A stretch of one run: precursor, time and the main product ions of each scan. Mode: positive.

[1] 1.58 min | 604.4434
mass_to_charge <- c(89.0611, 104.1104, 165.0918, 177.1096, 261.2134, 265.1609, 305.2409, 349.2914, 421.2823, 447.2428, 447.2641, 460.2518, 485.2615, 488.2985, 519.3257, 519.3514, 544.3167, 544.3416, 546.3371, 546.3602, 546.3816, 570.3229, 587.2032, 587.4147, 604.4382)
rel <- c(1, 2, 1, 1, 3, 1, 8, 1, 1, 2, 3, 6, 2, 1, 13, 2, 2, 21, 3, 4, 2, 1, 3, 18, 100)

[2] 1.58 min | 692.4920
mass_to_charge <- c(89.0545, 133.0877, 209.1141, 293.1709, 305.2447, 305.2644, 459.2503, 518.3145, 528.3107, 535.2941, 577.5035, 577.5197, 589.1783, 589.2020, 630.3012, 661.8857, 675.4723, 692.4882)
rel <- c(1, 2, 1, 4, 2, 2, 4, 27, 11, 6, 4, 11, 15, 3, 2, 1, 23, 100)

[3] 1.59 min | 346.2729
mass_to_charge <- c(79.0616, 88.1110, 98.9855, 107.0886, 119.0847, 147.1243, 155.1100, 174.9926, 176.9912, 250.9972, 252.9988, 328.2814, 329.0068, 329.0670, 329.2411, 346.2759)
rel <- c(2, 3, 41, 1, 2, 1, 1, 15, 11, 14, 21, 2, 68, 4, 9, 100)

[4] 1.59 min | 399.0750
mass_to_charge <- c(57.0712, 85.0283, 199.0711, 256.9667, 296.2946, 299.1602, 299.1748, 338.9676, 338.9888, 339.2411)
rel <- c(5, 10, 19, 16, 70, 30, 8, 100, 4, 4)

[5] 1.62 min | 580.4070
mass_to_charge <- c(184.0727, 457.1879, 504.3476, 520.6917, 522.3535, 563.3474, 580.4015)
rel <- c(39, 3, 4, 3, 100, 3, 21)

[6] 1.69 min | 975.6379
mass_to_charge <- c(184.0722, 478.3270, 496.3370, 522.3552, 975.6369)
rel <- c(3, 2, 100, 20, 44)

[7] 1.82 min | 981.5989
mass_to_charge <- c(441.2342, 459.2482, 502.2892, 981.5853)
rel <- c(4, 14, 100, 87)

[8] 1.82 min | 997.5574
mass_to_charge <- c(290.9322, 457.2051, 459.2459, 475.2122, 480.3129, 496.3354, 502.2938, 518.2614, 518.3176, 522.3502, 523.3527, 544.3326, 580.1998, 598.2199, 611.2147, 641.2498, 875.4514, 893.4559, 911.4721, 918.4686, 933.5238, 936.4985, 954.4695, 954.5059, 979.5490, 994.3915, 997.5529)
rel <- c(1, 2, 1, 1, 2, 1, 1, 1, 7, 1, 1, 1, 2, 1, 1, 1, 17, 7, 1, 1, 1, 18, 1, 2, 1, 1, 100)

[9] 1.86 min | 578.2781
mass_to_charge <- c(136.9315, 321.2079, 457.2026, 518.2518, 578.2761)
rel <- c(2, 4, 100, 82, 11)

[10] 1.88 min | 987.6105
mass_to_charge <- c(339.2884, 367.2833, 419.2537, 459.2646, 462.2979, 480.3075, 508.3000, 987.5981)
rel <- c(7, 21, 1, 1, 5, 33, 18, 100)

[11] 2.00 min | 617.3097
mass_to_charge <- c(104.1089, 327.2854, 473.2609, 497.1892, 532.3350, 617.3147)
rel <- c(3, 4, 33, 3, 100, 78)

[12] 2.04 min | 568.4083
mass_to_charge <- c(104.1083, 184.0733, 492.3445, 510.3544, 568.4073)
rel <- c(2, 13, 7, 100, 15)

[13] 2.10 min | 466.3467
mass_to_charge <- c(81.0733, 98.9849, 155.0092, 173.0192, 292.2993, 293.2993, 294.3065, 310.3104, 311.3130, 312.3154, 391.2866, 392.2810, 392.3022, 423.2886, 446.3075, 448.3104)
rel <- c(4, 4, 4, 5, 46, 20, 92, 22, 20, 52, 5, 16, 5, 19, 8, 100)

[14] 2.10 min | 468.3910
mass_to_charge <- c(57.0705, 89.0622, 133.0889, 177.1113, 283.1725, 295.1933, 327.2833, 327.2986, 450.3181, 451.3847, 468.3876)
rel <- c(4, 3, 18, 5, 41, 3, 10, 25, 8, 2, 100)

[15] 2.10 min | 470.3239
mass_to_charge <- c(85.0315, 88.1171, 161.0189, 249.2627, 329.3016, 347.3081, 409.2681, 427.2801, 470.3225)
rel <- c(2, 5, 12, 4, 5, 6, 33, 69, 100)

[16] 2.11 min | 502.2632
mass_to_charge <- c(441.2029, 442.3400, 443.2481, 443.2770, 459.2436, 502.2658)
rel <- c(72, 4, 10, 3, 13, 100)

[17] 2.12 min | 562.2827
mass_to_charge <- c(161.9595, 441.2034, 459.2161, 502.2597, 562.2780)
rel <- c(3, 100, 4, 98, 35)

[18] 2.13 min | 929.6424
mass_to_charge <- c(292.2994, 293.3014, 310.3097, 311.3125, 446.3058, 447.3033, 448.3091, 464.3102, 465.3145, 466.3189)
rel <- c(3, 5, 4, 4, 5, 6, 5, 74, 100, 82)

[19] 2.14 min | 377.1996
mass_to_charge <- c(98.9764, 149.0295, 256.9637, 256.9887, 295.1892, 295.2016, 317.0174)
rel <- c(11, 6, 100, 3, 41, 62, 12)

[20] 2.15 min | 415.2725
mass_to_charge <- c(295.1944, 313.2033, 355.2143, 355.2657)
rel <- c(100, 3, 17, 4)

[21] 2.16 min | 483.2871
mass_to_charge <- c(118.9228, 136.9306, 192.9552, 210.9631, 272.9218, 290.9293, 292.3020, 297.0847, 310.3104, 341.2988, 342.3068, 364.9647, 410.2105, 441.2082, 446.2188, 446.3216, 452.7688, 459.2207, 460.2038, 464.3024, 464.3279, 483.2877)
rel <- c(2, 3, 8, 3, 1, 9, 12, 1, 19, 2, 7, 2, 7, 40, 3, 2, 7, 29, 6, 7, 3, 100)

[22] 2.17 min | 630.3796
mass_to_charge <- c(55.0595, 83.0903, 100.1178, 119.0868, 188.0939, 297.8859, 302.1161, 332.1045, 471.7386, 502.2672, 502.7621, 504.9783, 517.0063, 531.2670, 531.3048, 547.0635, 620.1291, 620.1766, 620.1882, 630.3779)
rel <- c(2, 4, 2, 10, 5, 17, 8, 25, 42, 45, 10, 3, 18, 37, 8, 11, 9, 6, 18, 100)

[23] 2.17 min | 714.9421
mass_to_charge <- c(290.9533, 292.2961, 293.3019, 310.3108, 410.2051, 441.1985, 446.3050, 447.3015, 459.2173, 464.3134, 465.3188, 502.2586, 539.1829, 564.2023, 564.2299, 595.2159, 613.2199, 625.2596, 631.2305, 655.4218, 656.2633, 712.5672, 714.9354)
rel <- c(3, 11, 2, 13, 3, 11, 15, 3, 21, 100, 17, 6, 2, 4, 3, 5, 6, 8, 7, 7, 6, 3, 23)

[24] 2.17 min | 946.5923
mass_to_charge <- c(292.3001, 310.3044, 310.3160, 341.3158, 441.2025, 446.3086, 459.2191, 464.3132, 465.3144, 564.2138, 613.2145, 625.2709, 649.3875, 656.2460, 750.5317, 843.4478, 845.6072, 845.6438, 861.4717, 904.5085, 905.5249, 922.4976, 922.5251, 922.5660, 923.5099, 946.5958)
rel <- c(5, 3, 2, 2, 3, 8, 11, 100, 14, 4, 8, 3, 3, 7, 2, 5, 5, 6, 4, 26, 2, 5, 6, 5, 2, 75)

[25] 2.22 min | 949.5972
mass_to_charge <- c(425.2411, 443.2530, 464.3090, 486.2954, 633.4225, 829.6414, 847.6543, 889.6787, 949.5915)
rel <- c(3, 19, 2, 100, 8, 31, 3, 13, 77)

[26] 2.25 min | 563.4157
mass_to_charge <- c(292.2929, 301.2162, 441.2099, 442.2103, 442.2553, 464.3174, 502.1743, 502.2598, 503.2600, 503.2967, 504.2703, 561.5956)
rel <- c(15, 12, 16, 100, 4, 63, 14, 17, 96, 3, 8, 10)

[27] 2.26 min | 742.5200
mass_to_charge <- c(287.2331, 341.2954, 387.2242, 421.2845, 425.2255, 425.2435, 433.2170, 443.2387, 443.2725, 464.3239, 486.2887, 601.5047, 622.1841, 627.5310, 640.3383, 641.3405, 657.4229, 682.3152, 682.4018, 682.4460, 689.3807, 699.4840, 724.5178, 725.4831, 725.5167, 742.5250)
rel <- c(2, 4, 7, 3, 2, 2, 8, 29, 2, 1, 13, 4, 1, 29, 1, 2, 1, 2, 2, 4, 2, 12, 2, 6, 7, 100)

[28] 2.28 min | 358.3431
mass_to_charge <- c(59.0639, 88.1126, 152.0680, 205.0876, 229.0401, 247.0516, 256.9639, 298.1896, 341.0939, 341.1740, 358.3435)
rel <- c(21, 3, 3, 3, 5, 3, 21, 3, 100, 2, 22)

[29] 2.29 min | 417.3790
mass_to_charge <- c(59.0633, 88.1130, 89.1167, 149.0240, 157.0958, 279.2175, 284.2677, 295.1900, 295.2066, 296.2049, 297.1935, 298.2802, 299.1775, 334.1807, 334.2039, 335.1257, 339.2355, 357.2238, 361.2833, 399.3286, 400.2215, 417.3797)
rel <- c(2, 2, 1, 1, 1, 1, 1, 1, 2, 4, 9, 2, 1, 1, 1, 2, 1, 2, 1, 1, 1, 100)

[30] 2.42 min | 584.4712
mass_to_charge <- c(87.1015, 89.0572, 104.1093, 133.0860, 184.0716, 185.0714, 285.2921, 309.1990, 371.2278, 459.2065, 460.2134, 460.2299, 463.2075, 480.2321, 487.2683, 497.2664, 497.2935, 508.3440, 508.3678, 521.2919, 523.2216, 523.4105, 524.2444, 524.2665, 525.3750, 526.3754, 554.3499, 554.8475, 567.4431, 567.4753, 584.4792)
rel <- c(2, 3, 3, 7, 10, 4, 5, 2, 8, 3, 6, 7, 3, 9, 7, 12, 4, 2, 3, 3, 3, 2, 7, 8, 30, 100, 11, 10, 47, 2, 84)

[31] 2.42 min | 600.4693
mass_to_charge <- c(89.0647, 104.1075, 133.0820, 177.1136, 184.0712, 215.1255, 221.1396, 256.9547, 311.2964, 327.1975, 379.2495, 415.2509, 455.1640, 525.3676, 540.1371, 540.2870, 558.1815, 582.3260, 582.3635, 582.3843, 583.4270, 583.4522, 598.5406, 598.5579, 600.4647)
rel <- c(1, 3, 4, 3, 14, 1, 2, 1, 3, 2, 1, 22, 3, 1, 2, 1, 2, 1, 1, 4, 4, 2, 1, 1, 100)

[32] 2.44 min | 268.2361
mass_to_charge <- c(59.0475, 73.0294, 84.0849, 85.0434, 87.0459, 102.1315, 106.9679, 108.0800, 125.0346, 125.1101, 126.0855, 126.1072, 142.1065, 143.1562, 149.1024, 152.1087, 155.0733, 167.0838, 167.1518, 167.1575, 191.1507, 195.1187, 209.1638, 226.1008, 251.1223, 251.1770)
rel <- c(13, 4, 4, 19, 12, 8, 13, 19, 44, 41, 39, 5, 15, 90, 15, 92, 10, 21, 24, 29, 23, 40, 100, 12, 7, 59)

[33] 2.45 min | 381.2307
mass_to_charge <- c(260.9590, 321.2111, 339.2180)
rel <- c(7, 100, 4)

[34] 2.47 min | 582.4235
mass_to_charge <- c(184.0730, 459.2213, 461.2331, 506.3441, 506.3674, 522.2919, 524.3682, 582.4252)
rel <- c(11, 4, 2, 3, 5, 2, 100, 15)

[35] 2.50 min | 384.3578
mass_to_charge <- c(59.0632, 73.0308, 81.0741, 84.0855, 88.1144, 100.1139, 102.1307, 121.0651, 165.0864, 223.1169, 227.1267, 227.1405, 255.1240, 255.1315, 260.8942, 288.9268, 288.9370, 297.1591, 297.2005, 297.2228, 311.1967, 324.0029, 324.2167, 347.7817, 349.3061, 366.3264, 367.2839, 367.3009)
rel <- c(100, 7, 2, 4, 24, 5, 16, 3, 3, 14, 4, 6, 17, 4, 8, 11, 5, 4, 4, 12, 4, 2, 9, 2, 11, 2, 15, 5)

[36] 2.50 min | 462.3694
mass_to_charge <- c(73.0505, 86.0993, 88.1133, 124.9958, 147.0653, 184.0732, 207.0274, 325.0393, 341.0226, 402.2126, 427.2921, 429.0867, 445.1156, 445.1273, 445.1360, 462.3714)
rel <- c(3, 3, 3, 12, 4, 100, 5, 8, 32, 9, 9, 13, 21, 9, 3, 88)

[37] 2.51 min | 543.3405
mass_to_charge <- c(104.1063, 395.1693)
rel <- c(17, 100)

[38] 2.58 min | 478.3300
mass_to_charge <- c(84.0789, 88.1127, 217.9504, 237.1016, 306.3155, 324.3204, 404.2876, 418.1081, 460.3193, 478.3302)
rel <- c(2, 43, 3, 2, 15, 5, 4, 1, 2, 100)

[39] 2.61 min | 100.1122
mass_to_charge <- c(53.0438, 55.0576, 83.0875, 100.1143)
rel <- c(5, 100, 90, 95)

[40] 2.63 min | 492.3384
mass_to_charge <- c(102.1271, 251.0417, 307.1086, 363.1552, 363.1723, 363.1906, 419.2361, 433.2754, 475.2882, 475.3051, 475.3282, 492.3414)
rel <- c(20, 1, 1, 8, 3, 3, 7, 6, 4, 5, 4, 100)

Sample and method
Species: Mus musculus
Health: control
Enos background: +/+
Genotype: db/m
Material: sciatic nerve
Dataset: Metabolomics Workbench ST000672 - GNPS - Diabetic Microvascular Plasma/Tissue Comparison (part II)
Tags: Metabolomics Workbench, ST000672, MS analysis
